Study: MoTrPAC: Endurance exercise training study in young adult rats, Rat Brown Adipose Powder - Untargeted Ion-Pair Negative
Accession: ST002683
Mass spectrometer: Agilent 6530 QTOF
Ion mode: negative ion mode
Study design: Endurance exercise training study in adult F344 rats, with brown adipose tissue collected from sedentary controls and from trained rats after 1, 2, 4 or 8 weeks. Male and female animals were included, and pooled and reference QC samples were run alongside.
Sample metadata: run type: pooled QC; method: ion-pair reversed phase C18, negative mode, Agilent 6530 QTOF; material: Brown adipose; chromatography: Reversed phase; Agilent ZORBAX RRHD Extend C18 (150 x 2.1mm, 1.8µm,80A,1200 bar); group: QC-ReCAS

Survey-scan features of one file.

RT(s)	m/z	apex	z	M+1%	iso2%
398	513.152	2.8e3	-	-	-
398	527.072	2.7e3	-	-	-
398	469.027	2.4e3	-	-	-
398	405.041	2.3e3	-	-	-
398	519.057	2.3e3	-	-	-
398	649.070	2.3e3	-	-	-
398	148.981	2.2e3	-	-	-
398	481.031	2.2e3	-	-	-
398	561.052	2.0e3	-	-	-
398	309.062	2.0e3	-	-	-
398	277.181	1.9e3	-	-	-
398	451.030	1.8e3	-	-	-
399	525.079	5.1e3	-	-	-
399	379.046	5.1e3	-	-	-
399	461.049	4.8e3	-	-	-
399	449.092	4.0e3	-	-	-
399	419.029	3.3e3	-	-	-
399	421.015	3.2e3	-	-	-
399	342.999	3.1e3	-	-	-
399	587.009	2.4e3	-	-	-
399	389.070	2.3e3	-	-	-
399	465.050	2.3e3	-	-	-
399	643.052	2.1e3	-	-	-
399	451.085	2.0e3	-	-	-
399	669.165	1.9e3	-	-	-
399	537.035	1.9e3	-	-	-
399	539.020	1.8e3	-	-	-
400	966.002	7.2e3	-	-	-
400	99.926	3.9e3	-	-	-
400	487.103	2.9e3	-	-	-
400	119.036	2.8e3	-	-	-
400	602.999	2.0e3	-	-	-
401	463.014	6.1e3	-	-	-
401	440.963	4.3e3	-	-	-
401	580.989	3.8e3	-	-	-
401	598.961	3.3e3	-	-	-
401	442.978	2.7e3	-	-	-
401	604.980	2.0e3	-	-	-
401	403.020	2.0e3	-	-	-
401	329.112	2.0e3	-	-	-
401	418.963	1.9e3	-	-	-
401	405.097	1.8e3	-	-	-
402	402.975	3.0e3	-	-	-
402	540.972	2.7e3	-	-	-
402	549.025	2.1e3	-	-	-
402	382.014	2.0e3	-	-	-
402	452.940	1.9e3	-	-	-
403	483.023	3.2e3	-	-	-
404	477.012	5.9e3	-	-	-
404	431.036	3.4e3	-	-	-
404	216.855	3.0e3	-	-	-
404	397.079	2.9e3	-	-	-
404	510.946	1.9e3	-	-	-
405	390.932	5.5e3	-	-	-
405	310.925	3.7e3	-	-	-
405	283.021	3.7e3	-	-	-
405	490.967	3.4e3	-	-	-
405	656.970	3.2e3	-	-	-
405	466.923	3.0e3	-	-	-
405	420.930	3.0e3	-	-	-
405	372.963	2.7e3	-	-	-
405	398.943	2.6e3	-	-	-
405	288.943	2.4e3	-	-	-
405	508.968	2.4e3	-	-	-
405	326.934	2.3e3	-	-	-
405	492.929	2.3e3	-	-	-
405	366.951	1.8e3	-	-	-
405	504.924	1.8e3	-	-	-
406	328.997	7.3e3	-	-	-
406	335.013	7.3e3	-	-	-
406	286.949	6.6e3	-	-	-
406	422.960	4.9e3	-	-	-
406	566.956	4.5e3	-	-	-
406	308.929	4.1e3	-	-	-
406	574.963	3.6e3	-	-	-
406	464.928	3.5e3	-	-	-
406	516.027	3.5e3	-	-	-
406	416.941	3.4e3	-	-	-
406	399.979	3.2e3	-	-	-
406	596.981	3.1e3	-	-	-
406	666.058	3.0e3	-	-	-
406	392.929	2.9e3	-	-	-
406	492.980	2.6e3	-	-	-
406	394.956	2.4e3	-	-	-
406	294.935	2.4e3	-	-	-
406	359.009	2.4e3	-	-	-
406	672.949	2.3e3	-	-	-
406	486.035	2.1e3	-	-	-
406	426.966	2.0e3	-	-	-
406	688.040	2.0e3	-	-	-
406	226.926	2.0e3	-	-	-
406	518.958	1.9e3	-	-	-
406	616.944	1.9e3	-	-	-
406	178.885	1.9e3	-	-	-
406	638.971	1.9e3	-	-	-
406	584.933	1.9e3	-	-	-
407	438.995	5.6e3	1	25	-
407	290.965	4.4e3	-	-	-
407	552.983	3.9e3	-	-	-
407	358.006	2.8e3	-	-	-
